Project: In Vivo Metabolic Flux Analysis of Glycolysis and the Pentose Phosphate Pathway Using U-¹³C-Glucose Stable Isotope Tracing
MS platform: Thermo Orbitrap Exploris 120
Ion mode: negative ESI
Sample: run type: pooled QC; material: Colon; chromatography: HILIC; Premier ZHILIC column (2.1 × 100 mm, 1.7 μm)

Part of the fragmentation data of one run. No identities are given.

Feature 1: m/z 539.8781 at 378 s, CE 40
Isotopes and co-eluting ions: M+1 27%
78.9594 5
201.0500 4
201.0719 51
202.0788 92
203.0520 4
203.0871 100
219.0841 4
220.0033 3
295.8087 4
313.8207 4
521.8707 7
536.7953 3
539.8846 4

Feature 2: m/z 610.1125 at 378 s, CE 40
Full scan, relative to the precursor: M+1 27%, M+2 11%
51.9682 3
74.0254 4
143.0470 5
201.0714 57
202.0788 100
203.0873 98
209.0566 3
225.0518 4
226.7839 3
253.0472 10
271.0590 8
305.0458 7
306.0761 4
610.1111 9

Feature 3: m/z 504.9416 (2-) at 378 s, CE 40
66.4376 3
78.9591 79
96.9700 9
111.0200 30
116.4630 3
124.7054 3
158.9255 99
167.1272 3
167.6761 3
167.7789 3
174.9814 4
176.9355 5
180.9079 11
201.0714 56
202.0788 100
203.0870 96
272.9575 13
278.8723 43
294.9395 31
305.0183 4
323.0322 7
363.9582 5
374.8965 6
384.9826 16
392.9137 9
402.9948 11
406.9664 84
486.9263 16
504.9394 88
606.9434 3
902.8166 4

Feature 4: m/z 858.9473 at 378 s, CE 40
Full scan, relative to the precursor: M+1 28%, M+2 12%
78.9593 10
158.9259 18
201.0713 56
202.0788 100
203.0874 86
272.9566 3
278.8715 10
404.9042 3
406.9652 3
422.9120 7
436.9344 5
504.9461 18
534.9093 13

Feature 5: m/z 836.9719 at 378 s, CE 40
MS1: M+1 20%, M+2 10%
78.9589 5
158.9264 8
201.0713 48
202.0788 100
202.1028 5
203.0869 96
482.9641 6

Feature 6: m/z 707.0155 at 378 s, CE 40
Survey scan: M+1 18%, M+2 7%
78.9591 55
96.9697 33
110.9856 9
201.0717 29
202.0788 60
203.0870 58
223.0018 11
241.0123 17
255.0279 17
259.0251 5
273.0390 3
334.9956 7
353.0044 100

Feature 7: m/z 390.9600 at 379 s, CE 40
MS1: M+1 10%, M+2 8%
78.9591 88
96.9700 14
110.9853 39
201.0711 49
202.0788 99
203.0869 100
241.0117 17
255.0256 15
273.0385 44
340.9158 3
358.9333 21
372.9500 5
390.9601 71

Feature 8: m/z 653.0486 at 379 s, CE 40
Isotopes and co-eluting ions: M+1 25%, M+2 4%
78.9591 35
96.9698 4
158.9259 13
201.0715 49
202.0788 100
203.0874 98
304.9839 5
305.9882 4
408.0099 5
409.0112 4
427.0348 3
653.0482 15

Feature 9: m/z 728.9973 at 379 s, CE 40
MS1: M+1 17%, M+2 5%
78.9591 39
96.9696 7
110.9856 11
201.0715 44
202.0788 98
203.0870 100
223.0015 3
241.0127 9
255.0289 10
273.0390 13
278.8699 5
322.1441 4
336.9144 3
342.9597 13
353.0048 12
356.9772 8
374.9865 70
454.9479 9
606.9206 3

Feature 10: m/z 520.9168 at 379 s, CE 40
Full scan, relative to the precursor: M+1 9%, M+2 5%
78.9592 30
96.9696 5
111.0204 7
158.9257 13
166.9753 4
201.0711 50
202.0788 100
203.0870 84
255.0289 3
353.0071 16
402.9980 5
422.9389 10
520.9169 5

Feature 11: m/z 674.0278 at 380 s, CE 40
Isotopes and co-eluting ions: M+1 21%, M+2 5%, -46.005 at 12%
78.9591 32
134.0476 6
158.9258 6
201.0715 53
202.0788 96
202.1031 4
203.0869 100
294.9386 5
303.2487 3
304.9843 7
615.7777 3
656.0181 7
674.0263 17

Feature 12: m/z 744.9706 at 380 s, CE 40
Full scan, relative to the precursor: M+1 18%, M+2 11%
78.9590 15
96.9699 5
110.9858 5
201.0718 54
202.0788 100
203.0871 93
273.0382 5
353.0051 9
390.9615 12
454.7795 3
650.9690 3

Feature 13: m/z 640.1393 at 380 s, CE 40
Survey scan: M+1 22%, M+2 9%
96.9603 13
201.0718 45
202.0788 99
203.0869 100
390.3810 3
438.3355 4
439.8959 3
553.1097 7
599.1860 3
640.1408 42

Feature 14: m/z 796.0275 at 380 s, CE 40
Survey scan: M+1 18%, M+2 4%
78.9591 17
150.0423 7
158.9258 12
188.9253 3
201.0715 50
202.0788 100
203.0873 96
442.0175 24
458.1124 3
623.6406 3

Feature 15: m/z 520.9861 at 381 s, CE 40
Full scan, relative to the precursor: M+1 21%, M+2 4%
78.9592 19
158.9259 11
201.0714 53
202.0788 100
203.0874 91
353.0060 6
422.9410 5
453.7490 3

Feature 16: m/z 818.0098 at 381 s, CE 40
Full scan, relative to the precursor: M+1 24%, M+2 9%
63.0868 3
78.9591 10
201.0714 49
202.0788 98
203.0868 100
454.9486 6
571.0757 4

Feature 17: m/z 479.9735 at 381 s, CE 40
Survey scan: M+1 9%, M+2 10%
78.9592 66
133.0150 3
150.0429 3
196.8825 4
201.0711 45
202.0788 100
203.0870 87
211.0018 19
328.9259 6
344.0395 7
362.0504 19
461.9594 9
479.9700 26

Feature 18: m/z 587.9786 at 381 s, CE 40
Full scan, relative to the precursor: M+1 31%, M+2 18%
78.9589 4
201.0718 41
202.0788 90
203.0872 100
260.2899 3
260.8588 4
278.8728 13
509.9500 4
527.9627 7

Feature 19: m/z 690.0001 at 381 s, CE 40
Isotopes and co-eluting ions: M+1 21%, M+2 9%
78.9594 9
201.0711 49
202.0788 99
203.0873 100
285.0233 3
309.3391 3
415.8245 3
606.9360 4

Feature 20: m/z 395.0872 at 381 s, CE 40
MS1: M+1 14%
78.9594 10
79.9576 8
80.9654 15
124.0076 10
165.0344 10
201.0717 48
202.0540 4
202.0788 95
203.0871 100
233.0606 4
276.0646 3
294.0767 24
334.8775 3
373.0035 3
395.0925 5

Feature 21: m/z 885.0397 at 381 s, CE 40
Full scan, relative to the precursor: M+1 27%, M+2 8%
73.9453 3
78.9590 23
150.0434 8
158.9255 18
201.0715 49
202.0788 100
203.0874 92
442.0183 28
521.9834 4
581.8615 3
709.7283 3
751.8782 4

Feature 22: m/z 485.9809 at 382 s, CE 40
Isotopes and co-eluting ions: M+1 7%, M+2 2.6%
78.9591 30
150.0427 13
201.0717 48
202.0788 98
203.0871 100
366.0214 10
384.0356 5
442.2881 3
485.9807 19

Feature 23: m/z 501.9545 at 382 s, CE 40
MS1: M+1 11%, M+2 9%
69.9299 3
78.9591 25
150.0428 14
201.0716 54
202.0788 100
203.0870 99
219.0843 4
256.9030 3
366.0218 4
384.0341 11
462.8684 3
501.9567 11

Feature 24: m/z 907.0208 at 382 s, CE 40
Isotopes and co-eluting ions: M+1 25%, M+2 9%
78.9593 12
81.0178 4
137.9348 3
150.0424 4
158.9260 9
167.0647 3
178.0646 3
201.0713 48
202.0788 100
202.1028 4
203.0523 3
203.0871 97
287.7659 3
360.1377 3
442.0203 14
491.6912 3
525.6345 3
543.9659 6

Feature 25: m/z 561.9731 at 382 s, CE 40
78.9591 18
150.0424 5
158.9254 6
160.9913 3
201.0713 50
202.0788 92
203.0870 100
320.0818 3
442.0175 8
463.9940 18
501.9450 5

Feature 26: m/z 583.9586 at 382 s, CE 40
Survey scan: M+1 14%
78.9591 18
150.0428 5
153.9038 3
201.0715 59
202.0788 100
203.0867 97
242.7745 4
300.8640 4
331.0986 4
434.7626 4

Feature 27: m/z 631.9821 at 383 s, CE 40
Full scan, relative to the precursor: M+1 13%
78.9595 6
148.9649 3
201.0716 50
202.0788 96
203.0868 100
234.9262 3
294.8093 3

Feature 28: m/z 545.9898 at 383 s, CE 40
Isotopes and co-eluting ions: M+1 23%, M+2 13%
78.9592 5
198.9057 4
201.0714 55
202.0788 94
203.0871 100
424.5018 4
485.9680 14

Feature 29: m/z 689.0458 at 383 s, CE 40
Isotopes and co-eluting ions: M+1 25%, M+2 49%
201.0715 48
202.0788 99
203.0868 100
216.9710 6
232.9541 7
383.9784 13

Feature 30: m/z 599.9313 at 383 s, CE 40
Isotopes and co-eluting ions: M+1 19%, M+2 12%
78.9594 6
201.0716 54
202.0788 100
203.0874 92
